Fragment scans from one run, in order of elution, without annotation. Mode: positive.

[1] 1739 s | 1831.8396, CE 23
228.9660 100
202.0887 20
853.3216 17
669.7506 15
508.5151 15
1278.6675 14
1356.2280 13
935.3454 13
187.9638 13
239.8716 12
346.6260 12

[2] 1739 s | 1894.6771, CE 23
894.0587 100
537.0485 95
196.1293 94
252.9097 92
1226.9076 88
389.8969 85
543.9288 78

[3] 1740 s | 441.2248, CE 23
441.2244 100
202.0890 6
64.0602 4
89.8651 3
71.0488 3
236.9038 3

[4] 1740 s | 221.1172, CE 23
221.1174 100
90.9768 27
67.9746 7
119.0101 6
55.9644 6

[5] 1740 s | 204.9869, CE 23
204.9868 100
88.9782 24
67.9916 12
189.7701 12
185.8451 11
48.0646 11
65.0884 11
180.0436 11
157.8000 11
69.9820 11

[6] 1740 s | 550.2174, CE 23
455.7684 100
256.2363 89
173.0649 83
299.7259 83
545.0867 80
199.0083 72

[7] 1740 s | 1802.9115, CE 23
584.2498 100
379.5332 86
404.1678 85
1088.6880 85
601.8031 82
408.7760 80
575.2038 79
312.3913 78
1130.4148 77
477.4198 67

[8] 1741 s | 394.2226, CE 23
202.0777 100
228.9587 19
136.9439 17
88.9782 16
103.1274 16
62.0501 16
53.8957 16
136.1224 16
116.9346 15

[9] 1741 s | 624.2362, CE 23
202.0777 100
228.9695 58
72.0573 34
516.0748 33
592.1340 32
148.9008 31
379.3293 31
556.9604 31
262.2429 31
96.8668 31
173.1021 30
207.1803 29

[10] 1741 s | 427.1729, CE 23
427.1737 100
202.0777 81
228.9698 23
317.0347 20
52.9179 19
134.0281 19
66.8808 19
282.7817 18
402.9143 18
66.9339 17
55.9061 16

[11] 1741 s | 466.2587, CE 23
202.0776 100
228.9631 19
150.9353 17
138.1651 17
163.9114 16
414.0817 14

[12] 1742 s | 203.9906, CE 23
203.9907 100
202.0778 96
144.1190 17
129.1466 16
123.0042 14
53.9187 12

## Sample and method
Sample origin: Homo sapiens
MS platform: Thermo Orbitrap Exploris 240
Treatment: mock infection
Material: cultured fibroblast cells
Strain: HFF-hTERT fibroblasts
Time: 72 hours post infection
Run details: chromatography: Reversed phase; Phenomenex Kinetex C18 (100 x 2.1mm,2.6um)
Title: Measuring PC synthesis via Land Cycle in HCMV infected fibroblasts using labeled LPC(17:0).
